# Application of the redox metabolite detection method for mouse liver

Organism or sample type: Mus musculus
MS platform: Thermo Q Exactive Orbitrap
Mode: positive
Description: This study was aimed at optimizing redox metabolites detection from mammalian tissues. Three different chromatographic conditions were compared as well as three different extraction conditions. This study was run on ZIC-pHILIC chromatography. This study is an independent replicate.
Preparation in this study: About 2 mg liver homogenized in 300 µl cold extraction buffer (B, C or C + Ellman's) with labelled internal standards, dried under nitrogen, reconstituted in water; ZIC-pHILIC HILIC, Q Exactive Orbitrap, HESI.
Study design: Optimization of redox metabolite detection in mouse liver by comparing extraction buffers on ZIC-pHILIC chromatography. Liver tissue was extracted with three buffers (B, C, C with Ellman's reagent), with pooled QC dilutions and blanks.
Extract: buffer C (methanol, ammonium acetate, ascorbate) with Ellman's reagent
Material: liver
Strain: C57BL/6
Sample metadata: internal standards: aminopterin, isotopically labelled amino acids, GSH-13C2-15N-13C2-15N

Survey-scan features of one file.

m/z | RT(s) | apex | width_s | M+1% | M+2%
185.032 | 563 | 5.9e4 | 13 | - | -
327.253 | 563 | 4.5e4 | 52 | - | -
424.363 | 563 | 4.1e4 | 33 | - | -
241.154 | 563 | 4.1e4 | 33 | - | -
212.053 | 565 | 2.5e5 | 12 | - | -
146.980 | 565 | 2.2e5 | 163 | - | -
169.986 | 565 | 1.9e5 | 18 | - | -
502.065 | 565 | 1.9e5 | 15 | - | -
155.043 | 565 | 1.8e5 | 12 | - | -
496.048 | 565 | 6.4e4 | 11 | - | -
667.132 | 565 | 5.6e4 | 9 | - | -
237.108 | 565 | 5.5e4 | 20 | - | -
116.034 | 565 | 4.6e4 | 9 | - | -
151.112 | 565 | 4.5e4 | 52 | - | -
708.079 | 565 | 3.8e4 | 12 | - | -
109.101 | 565 | 3.4e4 | 20 | - | -
290.087 | 566 | 1.4e5 | 17 | - | -
333.103 | 566 | 9.0e4 | 23 | - | -
191.040 | 566 | 6.5e4 | 12 | - | -
214.032 | 566 | 5.3e4 | 15 | - | -
252.123 | 566 | 4.7e4 | 21 | - | -
182.190 | 566 | 4.1e4 | 71 | - | -
173.092 | 566 | 4.1e4 | 12 | - | -
166.107 | 566 | 3.4e4 | 20 | - | -
493.408 | 566 | 3.4e4 | 7 | - | -
166.098 | 566 | 3.3e4 | 14 | - | -
123.117 | 566 | 3.3e4 | 18 | - | -
190.050 | 566 | 3.3e4 | 23 | - | -
250.051 | 566 | 3.2e4 | 17 | - | -
204.123 | 568 | 2.1e5 | 5 | - | -
333.070 | 568 | 1.6e5 | 21 | - | -
665.164 | 568 | 1.4e5 | 24 | - | -
221.003 | 568 | 1.3e5 | 14 | - | -
232.043 | 568 | 1.0e5 | 15 | - | -
208.118 | 568 | 1.0e5 | 6 | - | -
309.129 | 568 | 9.5e4 | 8 | - | -
357.073 | 568 | 5.7e4 | 18 | - | -
240.096 | 568 | 5.5e4 | 45 | - | -
465.377 | 568 | 5.3e4 | 103 | - | -
468.389 | 568 | 4.8e4 | 55 | - | -
394.352 | 568 | 4.7e4 | 68 | - | -
412.060 | 568 | 3.9e4 | 15 | - | -
614.483 | 568 | 3.4e4 | 17 | - | -
570.456 | 568 | 3.3e4 | 36 | - | -
326.108 | 569 | 2.1e5 | 15 | - | -
357.064 | 569 | 2.0e5 | 23 | - | -
348.089 | 569 | 1.7e5 | 14 | - | -
407.269 | 569 | 1.4e5 | 171 | 30 | -
221.111 | 569 | 1.4e5 | 8 | - | -
175.108 | 569 | 1.2e5 | 14 | - | -
308.098 | 569 | 9.5e4 | 14 | - | -
204.134 | 569 | 8.2e4 | 18 | - | -
532.385 | 569 | 7.7e4 | 102 | - | -
323.144 | 569 | 7.2e4 | 18 | - | -
219.097 | 569 | 6.9e4 | 35 | - | -
372.065 | 569 | 4.1e4 | 46 | - | -
702.129 | 569 | 4.0e4 | 11 | - | -
129.139 | 569 | 3.8e4 | 26 | - | -
157.170 | 569 | 3.7e4 | 12 | - | -
131.082 | 569 | 3.5e4 | 8 | - | -
460.269 | 569 | 3.3e4 | 20 | - | -
163.071 | 569 | 3.0e4 | 12 | - | -
140.126 | 569 | 3.0e4 | 18 | - | -
236.113 | 569 | 2.8e4 | 18 | - | -
687.147 | 571 | 2.5e5 | 17 | 26 | -
365.105 | 571 | 2.1e5 | 17 | 17 | -
345.126 | 571 | 1.4e5 | 14 | - | -
246.181 | 571 | 8.6e4 | 12 | - | -
198.089 | 571 | 5.4e4 | 14 | - | -
559.023 | 571 | 4.5e4 | 21 | - | -
134.081 | 571 | 4.1e4 | 12 | - | -
121.040 | 571 | 3.9e4 | 21 | - | -
556.441 | 571 | 2.8e4 | 18 | - | -
139.075 | 571 | 2.8e4 | 18 | - | -
703.111 | 572 | 6.1e4 | 17 | - | -
244.165 | 572 | 5.4e4 | 27 | - | -
128.953 | 572 | 5.1e4 | 12 | - | -
236.095 | 572 | 4.5e4 | 12 | - | -
666.167 | 572 | 4.1e4 | 26 | - | -
168.044 | 574 | 2.2e5 | 20 | - | -
146.165 | 574 | 2.0e5 | 30 | - | -
288.119 | 574 | 1.9e5 | 15 | - | -
709.130 | 574 | 1.5e5 | 15 | 31 | -
276.119 | 574 | 1.2e5 | 14 | - | -
399.032 | 574 | 1.1e5 | 15 | - | -
731.111 | 574 | 6.7e4 | 11 | - | -
169.134 | 574 | 3.8e4 | 47 | - | -
621.439 | 574 | 3.4e4 | 14 | - | -
500.123 | 574 | 3.3e4 | 8 | - | -
392.148 | 574 | 2.9e4 | 12 | - | -
347.156 | 574 | 2.8e4 | 9 | - | -
384.115 | 575 | 1.1e5 | 14 | - | -
489.043 | 575 | 9.2e4 | 12 | - | -
234.077 | 575 | 7.5e4 | 20 | - | -
296.085 | 575 | 6.1e4 | 17 | - | -
397.078 | 575 | 5.5e4 | 17 | - | -
725.094 | 575 | 4.7e4 | 11 | - | -
190.026 | 575 | 4.1e4 | 9 | - | -
340.268 | 575 | 2.8e4 | 9 | - | -
150.014 | 575 | 2.8e4 | 6 | - | -
87.044 | 577 | 1.9e5 | 17 | - | -
86.060 | 577 | 1.9e5 | 18 | - | -
227.114 | 577 | 1.0e5 | 12 | - | -
175.071 | 577 | 8.1e4 | 14 | - | -
148.053 | 577 | 6.5e4 | 8 | - | -
416.373 | 577 | 6.0e4 | 106 | - | -
471.105 | 577 | 5.5e4 | 42 | - | -
355.045 | 577 | 3.9e4 | 17 | - | -
393.024 | 577 | 2.9e4 | 9 | - | -
156.964 | 578 | 1.2e5 | 12 | - | -
372.046 | 578 | 7.3e4 | 23 | - | -
518.087 | 578 | 6.7e4 | 11 | - | -
252.108 | 578 | 6.7e4 | 18 | - | -
148.066 | 578 | 6.4e4 | 11 | - | -
227.034 | 578 | 6.4e4 | 14 | - | -
288.105 | 578 | 5.7e4 | 9 | - | -
145.061 | 578 | 4.0e4 | 26 | - | -
227.102 | 578 | 3.5e4 | 11 | - | -
192.024 | 580 | 2.3e5 | 12 | - | -
373.039 | 580 | 7.6e4 | 21 | - | -
562.095 | 580 | 5.9e4 | 6 | - | -
333.059 | 580 | 5.4e4 | 20 | - | -
570.124 | 580 | 5.1e4 | 8 | - | -
260.027 | 580 | 4.9e4 | 8 | - | -
117.139 | 580 | 4.2e4 | 42 | - | -
568.185 | 580 | 3.8e4 | 15 | - | -
190.977 | 580 | 3.7e4 | 9 | - | -
362.211 | 580 | 3.4e4 | 17 | - | -
357.282 | 580 | 3.4e4 | 14 | - | -
505.008 | 580 | 2.8e4 | 9 | - | -
333.247 | 580 | 2.7e4 | 15 | - | -
238.045 | 581 | 2.4e5 | 14 | - | -
154.074 | 581 | 1.8e5 | 15 | - | -
859.129 | 581 | 1.0e5 | 12 | - | -
148.067 | 581 | 8.4e4 | 14 | - | -
332.145 | 581 | 6.0e4 | 11 | - | -
149.058 | 581 | 5.7e4 | 18 | - | -
881.111 | 581 | 5.7e4 | 6 | - | -
548.142 | 581 | 5.5e4 | 11 | - | -
182.165 | 581 | 5.2e4 | 69 | - | -
141.139 | 581 | 4.8e4 | 62 | - | -
101.060 | 581 | 4.1e4 | 65 | - | -
178.071 | 581 | 4.1e4 | 23 | - | -
131.034 | 581 | 2.9e4 | 8 | - | -
148.054 | 583 | 1.1e5 | 15 | - | -
148.056 | 583 | 1.1e5 | 12 | - | -
161.128 | 583 | 5.5e4 | 21 | - | -
266.123 | 583 | 5.5e4 | 23 | - | -
242.063 | 583 | 5.5e4 | 12 | - | -
463.147 | 583 | 5.0e4 | 42 | - | -
232.169 | 583 | 4.5e4 | 46 | - | -
169.122 | 583 | 3.9e4 | 24 | - | -
571.015 | 583 | 3.3e4 | 11 | - | -
85.028 | 583 | 3.3e4 | 15 | - | -
226.038 | 583 | 3.0e4 | 9 | - | -
131.118 | 583 | 2.9e4 | 23 | - | -
166.086 | 583 | 2.7e4 | 21 | - | -
138.091 | 583 | 2.7e4 | 24 | - | -
252.159 | 583 | 2.7e4 | 13 | - | -
328.057 | 584 | 1.1e5 | 13 | - | -
278.123 | 584 | 7.4e4 | 15 | - | -
247.092 | 584 | 4.5e4 | 11 | - | -
512.416 | 584 | 3.6e4 | 39 | - | -
837.147 | 586 | 1.6e5 | 13 | 38 | -
549.034 | 586 | 1.3e5 | 12 | - | -
569.061 | 586 | 1.2e5 | 14 | - | -
145.050 | 586 | 1.0e5 | 13 | - | -
220.081 | 586 | 7.1e4 | 16 | - | -
538.134 | 586 | 6.8e4 | 9 | - | -
516.153 | 586 | 5.8e4 | 10 | - | -
130.061 | 586 | 4.9e4 | 10 | - | -
198.037 | 586 | 4.7e4 | 9 | - | -
128.071 | 586 | 3.5e4 | 43 | - | -
178.123 | 586 | 3.4e4 | 50 | - | -
742.106 | 586 | 3.2e4 | 7 | - | -
202.071 | 587 | 1.7e5 | 13 | - | -
543.023 | 587 | 1.5e5 | 13 | - | -
264.107 | 587 | 7.9e4 | 13 | - | -
246.156 | 587 | 5.1e4 | 13 | - | -
195.088 | 587 | 4.8e4 | 177 | - | -
208.191 | 587 | 4.0e4 | 97 | - | -
580.322 | 587 | 3.2e4 | 20 | - | -
289.273 | 587 | 3.0e4 | 15 | - | -
125.038 | 587 | 2.7e4 | 6 | - | -
710.117 | 589 | 2.2e5 | 13 | 26 | -
582.061 | 589 | 2.1e5 | 16 | 22 | -
184.061 | 589 | 1.9e5 | 13 | - | -
376.026 | 589 | 1.8e5 | 13 | - | -
250.093 | 589 | 1.8e5 | 18 | - | -
198.053 | 589 | 1.3e5 | 13 | - | -
720.125 | 589 | 9.2e4 | 12 | - | -
592.138 | 589 | 8.0e4 | 16 | - | -
184.058 | 589 | 7.9e4 | 17 | - | -
264.047 | 589 | 7.3e4 | 15 | - | -
246.097 | 589 | 7.1e4 | 13 | - | -
158.045 | 589 | 5.7e4 | 13 | - | -
340.028 | 589 | 4.6e4 | 13 | - | -
431.384 | 589 | 4.5e4 | 33 | - | -
312.167 | 589 | 4.5e4 | 75 | - | -
332.999 | 589 | 4.0e4 | 10 | - | -
